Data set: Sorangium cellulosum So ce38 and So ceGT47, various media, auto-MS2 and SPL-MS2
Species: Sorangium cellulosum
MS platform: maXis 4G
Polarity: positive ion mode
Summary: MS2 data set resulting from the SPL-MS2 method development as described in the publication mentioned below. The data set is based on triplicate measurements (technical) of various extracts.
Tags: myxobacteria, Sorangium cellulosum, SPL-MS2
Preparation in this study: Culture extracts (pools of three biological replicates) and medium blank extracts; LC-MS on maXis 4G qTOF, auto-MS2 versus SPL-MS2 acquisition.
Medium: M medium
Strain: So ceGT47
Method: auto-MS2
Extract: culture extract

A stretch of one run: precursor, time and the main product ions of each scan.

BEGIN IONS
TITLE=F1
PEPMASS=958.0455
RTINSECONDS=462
205.1589 5
261.1836 6
305.0864 6
397.3083 5
409.3434 5
419.3304 20
420.3341 9
437.3402 100
438.3433 23
439.3471 10
455.3506 90
456.3537 28
457.3553 10
473.3608 11
595.3616 11
613.3677 16
614.3721 7
631.3834 4
END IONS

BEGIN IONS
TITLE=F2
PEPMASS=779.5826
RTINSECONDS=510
236.1097 61
237.1117 14
238.1062 8
265.1387 7
293.0979 97
293.1312 100
294.0994 7
294.1366 18
311.1085 33
332.1090 7
380.1619 9
398.1763 11
524.2040 6
567.2097 36
568.2143 10
585.2225 43
586.2233 16
587.2247 5
END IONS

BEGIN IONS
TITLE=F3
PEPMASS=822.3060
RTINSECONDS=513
236.1101 50
237.1119 10
275.0885 9
293.0976 83
293.1313 100
294.1008 11
294.1348 14
311.1081 18
332.1082 9
380.1635 16
398.1727 14
512.1691 9
542.2123 8
567.2116 49
568.2137 11
585.2215 76
586.2237 23
603.2315 13
END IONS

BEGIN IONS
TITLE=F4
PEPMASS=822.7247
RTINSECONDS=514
188.0534 9
236.1101 53
237.1136 8
293.0976 100
293.1316 93
294.0996 12
294.1345 17
295.1313 8
311.1080 24
380.1631 14
398.1738 11
530.1796 8
567.2104 34
568.2125 8
585.2219 63
586.2232 21
587.2235 7
603.2333 10
END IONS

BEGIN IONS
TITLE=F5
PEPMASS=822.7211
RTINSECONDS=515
188.0555 6
236.1105 67
237.1128 10
293.0978 98
293.1316 100
294.1002 11
294.1344 18
311.1096 23
380.1631 21
398.1735 13
506.1938 6
530.1822 8
567.2101 43
568.2118 19
585.2211 88
586.2249 21
587.2242 12
603.2302 6
END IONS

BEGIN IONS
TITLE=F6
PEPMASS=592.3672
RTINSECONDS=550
262.2529 26
263.2581 9
280.2632 100
281.2675 21
322.2729 6
382.2950 4
394.2934 6
395.2967 6
412.3034 8
413.3086 4
430.3185 4
431.3193 4
442.3140 17
443.3159 6
460.3232 8
551.9880 4
568.3167 3
592.3638 8
END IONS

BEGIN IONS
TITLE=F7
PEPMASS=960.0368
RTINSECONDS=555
163.0603 8
203.1797 10
217.1950 9
221.1896 7
233.1894 6
247.2059 6
321.0810 7
339.0912 5
383.3283 5
405.3504 12
423.3617 93
424.3645 32
441.3719 100
442.3751 35
443.3789 8
599.3927 20
600.3964 8
617.4016 6
END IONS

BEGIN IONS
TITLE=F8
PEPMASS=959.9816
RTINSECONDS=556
163.0606 6
203.1796 9
217.1957 8
233.1913 7
247.2060 9
315.2678 9
321.0810 7
339.0911 7
398.1762 6
405.3492 10
423.3611 97
424.3647 36
441.3717 100
442.3749 31
455.3501 17
456.3554 6
599.3927 20
600.3940 10
END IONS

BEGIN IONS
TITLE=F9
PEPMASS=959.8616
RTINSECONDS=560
203.1797 13
217.1945 15
219.1744 12
233.1899 10
321.0783 8
329.2839 8
405.3521 12
423.3612 100
424.3637 35
437.3378 12
441.3715 96
442.3756 40
443.3761 14
455.3478 9
581.3805 10
599.3909 27
600.3968 15
787.5388 8
END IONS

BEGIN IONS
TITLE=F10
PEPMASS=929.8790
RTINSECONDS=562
203.1808 12
217.1963 9
219.1754 6
221.1902 8
233.1900 7
247.2047 6
259.0807 6
383.3294 9
405.3506 12
423.3610 100
424.3641 24
425.3684 8
441.3716 95
442.3743 41
443.3781 6
581.3793 7
599.3907 12
600.4020 10
END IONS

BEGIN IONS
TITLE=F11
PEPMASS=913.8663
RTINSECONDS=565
219.1737 9
233.1908 6
235.2041 6
247.2050 7
305.0857 12
315.2656 6
323.0941 6
383.3291 6
405.3516 13
423.3609 83
424.3633 35
441.3715 100
442.3742 47
443.3792 8
581.3806 6
599.3945 27
600.3971 15
617.4030 6
END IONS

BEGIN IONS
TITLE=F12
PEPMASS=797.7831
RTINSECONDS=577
163.0607 7
203.1796 10
217.1955 10
219.1745 8
221.1896 13
247.2055 8
315.2685 7
321.0809 6
383.3299 7
405.3503 13
406.3511 8
423.3611 100
424.3647 37
425.3677 7
441.3717 99
442.3739 35
443.3779 8
599.3928 14
END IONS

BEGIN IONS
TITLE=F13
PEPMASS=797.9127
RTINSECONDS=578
159.0288 6
163.0607 5
203.1804 11
207.1745 5
217.1955 9
221.1900 9
233.1890 7
247.2054 6
315.2671 5
383.3292 7
405.3507 13
423.3614 100
424.3647 36
425.3687 7
441.3719 74
442.3743 28
599.3926 10
600.3946 6
END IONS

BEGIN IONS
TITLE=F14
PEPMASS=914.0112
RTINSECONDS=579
203.1794 7
217.1943 5
221.1898 6
233.1901 5
243.0858 4
247.2053 5
279.1065 6
305.0856 5
383.3293 7
405.3507 9
423.3618 80
424.3642 27
425.3677 5
441.3719 100
442.3747 34
443.3783 5
599.3932 15
600.3944 7
END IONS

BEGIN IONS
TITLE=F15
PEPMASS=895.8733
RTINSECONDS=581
203.1801 9
217.1954 7
225.0777 7
229.1943 11
243.0845 10
255.2093 6
261.0955 6
287.0749 7
305.0842 8
365.3203 11
405.3506 37
406.3552 9
423.3618 100
424.3640 31
425.3691 7
581.3819 10
599.3951 11
635.4155 6
END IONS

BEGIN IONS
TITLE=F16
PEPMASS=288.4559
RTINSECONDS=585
270.2792 100
271.2780 42
END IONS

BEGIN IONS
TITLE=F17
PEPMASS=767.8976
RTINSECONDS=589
203.1807 11
207.1747 8
217.1951 7
221.1886 7
233.1900 8
236.1107 7
247.2046 9
315.2674 6
365.3189 6
383.3294 9
405.3508 11
406.3548 7
423.3615 100
424.3645 36
441.3718 80
442.3750 32
599.3931 15
600.3956 7
END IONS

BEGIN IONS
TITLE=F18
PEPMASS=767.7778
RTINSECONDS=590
203.1804 8
207.1759 11
215.1798 10
217.1955 13
219.1735 20
221.1900 11
233.1905 19
247.2040 14
313.2544 8
366.3236 7
405.3514 17
406.3574 8
411.3576 8
423.3606 88
424.3646 34
441.3717 100
442.3748 42
599.3895 22
END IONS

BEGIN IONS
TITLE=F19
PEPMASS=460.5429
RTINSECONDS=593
250.2539 6
251.2574 3
262.2525 17
263.2559 4
264.2669 4
280.2630 100
281.2664 19
282.2697 4
312.2872 12
322.2728 3
442.3157 5
END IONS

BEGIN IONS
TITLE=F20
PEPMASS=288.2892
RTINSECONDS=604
270.2786 17
288.2891 100
END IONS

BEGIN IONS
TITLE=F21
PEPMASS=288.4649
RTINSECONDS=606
244.2646 25
270.2798 100
END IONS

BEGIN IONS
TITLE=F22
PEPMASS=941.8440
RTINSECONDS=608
219.1746 4
231.1754 5
245.1897 10
259.2053 4
271.2072 4
273.2208 4
305.0860 7
309.1179 4
381.3137 7
409.3445 5
421.3455 42
422.3488 13
439.3555 100
440.3585 31
441.3622 6
457.3660 4
597.3751 8
598.3794 5
END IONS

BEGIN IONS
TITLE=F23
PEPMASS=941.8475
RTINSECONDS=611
201.1640 4
203.1783 4
215.1798 5
219.1733 5
233.1883 5
245.1906 11
271.2042 4
313.2541 4
381.3127 6
421.3445 47
422.3479 17
423.3571 4
439.3560 100
440.3598 32
441.3651 5
457.3653 6
597.3782 8
598.3784 5
END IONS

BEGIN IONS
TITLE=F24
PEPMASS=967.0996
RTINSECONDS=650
360.2160 4
378.2262 3
438.2996 12
439.2874 3
439.3008 4
456.3104 59
457.3127 16
458.3148 4
474.3214 100
475.3239 32
476.3268 7
END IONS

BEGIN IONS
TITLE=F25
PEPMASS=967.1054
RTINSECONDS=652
438.2992 8
439.3037 6
456.3099 48
457.3127 18
474.3208 100
475.3233 30
476.3263 7
END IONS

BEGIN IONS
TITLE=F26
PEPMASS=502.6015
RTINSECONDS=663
160.0968 100
161.1011 19
171.1181 14
187.1479 12
202.1067 22
211.1501 11
212.1278 12
215.1451 13
233.1525 16
270.1705 19
336.2165 15
360.2549 12
378.2634 50
379.2665 22
388.2463 14
406.2598 34
484.3439 27
485.3466 19
END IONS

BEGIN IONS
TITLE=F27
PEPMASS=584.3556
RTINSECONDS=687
264.1191 5
312.1443 8
323.1307 4
390.1880 4
460.2641 6
488.2641 34
489.2686 8
566.3499 4
567.3481 6
584.3570 100
END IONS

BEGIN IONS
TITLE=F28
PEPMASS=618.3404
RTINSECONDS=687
250.1302 6
346.1278 7
357.1218 4
424.1725 4
453.2053 3
522.2480 29
523.2519 11
600.3301 9
601.3323 5
618.3408 100
END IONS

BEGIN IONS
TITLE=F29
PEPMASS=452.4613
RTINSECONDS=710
237.2212 5
280.2633 17
281.2673 5
311.2581 100
312.2609 22
END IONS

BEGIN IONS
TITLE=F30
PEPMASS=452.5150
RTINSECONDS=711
237.2206 4
280.2633 16
311.2583 100
312.2613 24
313.2645 3
END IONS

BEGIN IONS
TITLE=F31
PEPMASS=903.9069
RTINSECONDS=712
280.2636 7
311.2575 66
312.2615 15
391.2243 5
434.2664 30
435.2670 6
452.2769 100
453.2806 22
454.2832 5
END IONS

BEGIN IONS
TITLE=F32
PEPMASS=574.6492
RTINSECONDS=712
182.0822 13
198.0767 10
216.0857 17
228.0867 100
229.0889 11
234.0968 15
240.0858 8
258.0962 25
284.1134 9
285.1507 8
297.1212 7
324.1455 9
432.2332 8
460.2327 14
468.3108 6
538.3159 16
556.3263 31
557.3317 11
END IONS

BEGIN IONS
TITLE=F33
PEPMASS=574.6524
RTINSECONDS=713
182.0813 17
198.0757 15
199.1469 9
216.0880 13
228.0863 100
229.0911 11
234.0977 11
258.0960 16
324.1442 9
328.1917 8
364.1713 9
452.2768 14
460.2325 16
461.2385 12
538.3159 12
539.3183 10
556.3265 38
557.3271 11
END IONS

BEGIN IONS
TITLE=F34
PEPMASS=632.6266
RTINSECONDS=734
222.0946 10
250.1262 100
251.1305 17
278.1206 28
296.1305 6
304.1339 5
320.1322 5
396.1964 7
424.1927 13
442.2033 18
443.2060 6
460.2147 14
461.2184 5
560.3173 9
578.3282 11
596.3382 24
597.3414 9
614.3477 14
END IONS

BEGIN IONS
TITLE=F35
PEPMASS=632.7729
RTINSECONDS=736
222.0952 16
250.1263 100
251.1279 23
278.1209 28
279.1231 6
396.1983 9
414.2089 7
424.1920 12
442.2035 24
443.2061 7
460.2143 20
560.3170 13
578.3280 11
579.3311 7
596.3403 24
597.3424 10
614.3480 18
615.3511 7
END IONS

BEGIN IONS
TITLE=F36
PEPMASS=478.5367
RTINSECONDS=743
216.0638 5
263.2357 4
306.2787 15
307.2820 5
311.2575 5
337.2736 100
338.2766 25
339.2796 3
END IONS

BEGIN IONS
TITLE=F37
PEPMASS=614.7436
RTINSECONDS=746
250.1258 100
251.1295 21
266.1212 8
268.1347 9
278.1209 29
296.1290 10
354.1881 15
372.1984 18
396.1977 13
414.2115 12
442.2033 16
460.2130 26
461.2169 8
560.3173 10
578.3284 22
579.3301 8
596.3380 34
597.3439 17
END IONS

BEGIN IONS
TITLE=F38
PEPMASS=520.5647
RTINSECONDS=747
184.0738 100
185.0762 8
258.1090 11
337.2730 9
338.2764 3
502.3280 15
503.3311 7
END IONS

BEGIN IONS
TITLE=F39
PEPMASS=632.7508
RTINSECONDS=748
250.1266 100
251.1292 16
266.1209 6
268.1361 7
278.1209 23
354.1880 12
372.1982 11
396.1984 8
414.2083 7
442.2035 11
460.2144 18
560.3174 6
578.3289 20
579.3316 8
596.3400 32
597.3420 13
614.3504 27
615.3534 10
END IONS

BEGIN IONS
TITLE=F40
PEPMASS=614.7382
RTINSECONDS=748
250.1263 100
251.1286 18
268.1365 6
278.1208 25
279.1230 7
296.1316 6
354.1875 13
372.1981 14
396.1974 7
414.2076 6
442.2038 10
460.2140 26
461.2162 9
560.3173 13
578.3287 30
579.3326 9
596.3388 38
597.3430 15
END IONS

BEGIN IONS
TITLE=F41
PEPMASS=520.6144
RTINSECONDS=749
184.0737 100
185.0766 6
258.1095 7
337.2735 8
338.2747 3
502.3264 11
503.3292 6
END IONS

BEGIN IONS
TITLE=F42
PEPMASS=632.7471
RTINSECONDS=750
250.1261 100
251.1284 15
266.1207 6
278.1204 23
354.1880 11
372.1983 13
396.1981 7
414.2093 7
442.2030 13
460.2139 21
461.2173 6
560.3184 10
578.3288 20
579.3306 11
596.3392 37
597.3423 14
614.3500 30
615.3528 15
END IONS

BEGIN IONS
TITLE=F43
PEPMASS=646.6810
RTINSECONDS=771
250.1261 100
251.1292 21
252.1236 8
278.1204 16
368.2034 10
372.1977 7
386.2142 14
410.2141 7
428.2248 9
456.2195 9
474.2301 20
574.3323 10
592.3453 24
593.3459 8
610.3552 46
611.3582 18
628.3664 23
629.3674 11
END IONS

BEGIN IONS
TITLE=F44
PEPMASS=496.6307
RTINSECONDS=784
184.0739 100
185.0782 7
186.0786 4
258.1100 15
313.2735 16
365.2465 5
401.1909 8
402.1951 6
478.3276 19
479.3312 8
END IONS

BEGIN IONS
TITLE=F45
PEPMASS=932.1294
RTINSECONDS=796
187.1481 25
193.1587 40
199.1495 25
201.1641 41
217.1226 30
217.1595 25
241.1942 25
325.1789 23
343.1890 25
439.2826 45
457.2941 41
799.4754 32
817.4856 42
877.5588 23
895.5708 51
896.5727 38
913.5803 100
914.5858 63
END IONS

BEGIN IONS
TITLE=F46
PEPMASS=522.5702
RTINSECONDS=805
166.0608 3
184.0741 100
185.0768 9
186.0796 3
258.1102 7
339.2890 10
340.2945 4
504.3428 19
505.3470 9
END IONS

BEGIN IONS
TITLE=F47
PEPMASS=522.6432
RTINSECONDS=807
184.0735 100
185.0769 7
258.1097 12
339.2888 17
340.2961 4
445.2699 4
504.3427 13
505.3464 5
END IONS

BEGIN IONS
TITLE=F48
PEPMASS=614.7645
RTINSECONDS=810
250.1259 100
251.1291 16
252.1239 6
266.1206 11
268.1360 35
278.1208 28
354.1868 7
432.2209 8
442.2026 28
443.2070 10
460.2138 46
461.2164 12
560.3188 7
578.3315 16
579.3312 8
596.3390 85
597.3417 37
598.3425 8
END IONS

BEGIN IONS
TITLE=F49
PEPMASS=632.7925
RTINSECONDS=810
250.1263 100
251.1296 16
266.1207 7
268.1364 22
278.1211 20
279.1243 5
296.1319 4
442.2033 25
443.2065 7
460.2143 39
461.2164 12
578.3285 12
579.3315 6
596.3396 54
597.3425 23
598.3424 7
614.3496 24
615.3533 12
END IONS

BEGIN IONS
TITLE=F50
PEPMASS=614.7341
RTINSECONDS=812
250.1262 100
251.1293 24
252.1219 8
266.1197 7
268.1366 29
278.1210 25
296.1311 6
372.1983 6
384.2005 6
442.2028 32
443.2076 6
460.2146 45
461.2178 19
578.3262 15
579.3307 7
596.3388 84
597.3423 32
598.3409 8
END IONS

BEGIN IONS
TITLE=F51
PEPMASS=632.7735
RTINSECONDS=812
250.1265 100
251.1297 13
266.1203 5
268.1362 21
269.1389 5
278.1209 20
296.1314 5
372.1986 5
442.2040 23
443.2064 8
460.2144 41
461.2171 12
578.3289 13
596.3397 60
597.3430 22
598.3419 5
614.3499 23
615.3522 9
END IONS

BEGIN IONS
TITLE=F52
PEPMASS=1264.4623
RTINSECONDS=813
250.1257 4
460.2127 6
578.3296 4
596.3391 46
597.3421 16
598.3402 5
614.3502 100
615.3530 37
616.3539 11
END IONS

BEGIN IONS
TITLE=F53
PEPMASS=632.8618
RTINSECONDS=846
250.1260 100
251.1297 21
266.1208 19
267.1267 12
268.1361 20
278.1215 31
354.1885 18
372.1977 26
402.2081 13
430.2026 14
442.2031 20
460.2155 18
560.3167 17
578.3289 60
579.3314 29
596.3391 87
597.3427 38
598.3417 13
END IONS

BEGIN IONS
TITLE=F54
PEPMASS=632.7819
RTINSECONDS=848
250.1264 100
251.1292 14
266.1207 20
268.1358 12
278.1209 28
354.1884 17
372.1984 20
400.1937 10
430.2047 10
442.2029 13
460.2143 18
560.3182 16
578.3293 49
579.3326 18
596.3400 65
597.3423 34
598.3434 10
614.3506 13
END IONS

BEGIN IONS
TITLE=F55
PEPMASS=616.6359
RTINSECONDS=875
250.1262 95
251.1286 15
266.1211 14
268.1362 26
278.1205 14
296.1300 9
372.1982 10
408.1994 8
426.2087 36
427.2113 9
444.2191 100
445.2220 31
446.2211 8
544.3230 8
562.3342 9
580.3433 25
598.3546 71
599.3589 24
END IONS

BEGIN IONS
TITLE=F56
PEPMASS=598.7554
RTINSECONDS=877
165.1268 9
250.1261 100
251.1290 22
252.1229 7
266.1208 9
268.1363 37
269.1394 13
278.1205 18
296.1307 7
372.1989 8
426.2097 36
427.2150 7
428.2082 9
444.2188 81
445.2201 32
562.3329 13
580.3444 39
581.3475 23
END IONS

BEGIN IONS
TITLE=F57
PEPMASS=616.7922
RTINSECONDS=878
250.1259 96
251.1289 13
266.1198 12
268.1362 32
278.1209 15
296.1302 9
372.1971 8
426.2090 34
427.2114 12
444.2193 100
445.2227 28
446.2208 7
562.3325 11
580.3444 24
581.3481 7
598.3548 70
599.3565 25
600.3580 6
END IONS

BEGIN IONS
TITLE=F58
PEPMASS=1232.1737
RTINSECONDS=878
444.2188 14
445.2224 5
462.2298 3
562.3300 3
580.3447 16
581.3475 5
598.3557 100
599.3568 35
600.3590 7
END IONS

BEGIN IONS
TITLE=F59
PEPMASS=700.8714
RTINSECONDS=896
306.2796 8
307.2823 4
321.2787 4
438.2990 5
533.4897 6
540.5136 9
558.5214 12
559.5076 100
560.5098 39
561.5149 7
END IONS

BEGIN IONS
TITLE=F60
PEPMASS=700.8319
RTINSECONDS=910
261.2509 4
279.2712 5
302.2850 4
306.2790 9
533.4957 4
540.5096 5
558.5245 11
559.5072 100
560.5107 41
561.5128 10
END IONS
